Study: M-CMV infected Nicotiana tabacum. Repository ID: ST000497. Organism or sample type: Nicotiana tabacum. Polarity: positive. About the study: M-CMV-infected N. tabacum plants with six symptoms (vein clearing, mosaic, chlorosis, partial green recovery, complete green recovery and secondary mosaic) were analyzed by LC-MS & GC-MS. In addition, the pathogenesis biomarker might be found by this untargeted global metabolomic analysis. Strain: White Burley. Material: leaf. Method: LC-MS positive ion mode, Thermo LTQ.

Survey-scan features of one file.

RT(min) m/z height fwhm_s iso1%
1.91 523.5 1.6e4 2 -
1.91 339.0 3.9e4 2 35
1.92 337.1 3.1e4 2 -
1.92 297.0 3.0e4 3 -
1.92 311.1 1.9e4 2 -
1.93 330.3 5.8e4 2 -
1.93 239.0 3.7e4 2 -
1.93 444.1 3.1e4 3 -
1.93 353.1 1.8e4 3 -
1.93 445.0 1.7e4 2 -
1.93 249.1 1.6e4 6 -
1.93 713.9 1.6e4 2 38
1.93 443.3 1.5e4 2 -
1.93 430.1 1.3e4 2 -
1.94 100.0 6.3e4 3 -
1.94 284.1 3.6e4 3 -
1.94 298.2 3.1e4 2 -
1.94 270.2 1.7e4 4 -
1.94 224.1 1.7e4 7 -
1.94 419.4 1.4e4 2 -
1.94 354.2 1.4e4 2 -
1.94 285.2 1.3e4 3 -
1.95 225.2 6.5e4 3 27
1.95 101.0 2.1e4 4 -
1.95 215.2 1.9e4 2 -
1.95 216.1 1.8e4 9 -
1.95 625.6 1.8e4 2 -
1.95 262.1 1.8e4 3 -
1.96 236.0 2.2e4 5 -
1.96 659.6 5.4e4 2 45
1.96 250.2 5.2e4 3 -
1.96 449.3 2.4e4 2 -
1.96 234.1 2.1e4 26 -
1.96 155.1 1.3e4 32 -
1.97 237.1 5.4e4 2 -
1.97 235.4 1.8e4 4 -
1.97 597.6 1.6e4 2 29
1.97 261.2 1.3e4 3 -
1.98 246.1 5.5e4 2 -
1.98 206.0 4.2e4 8 -
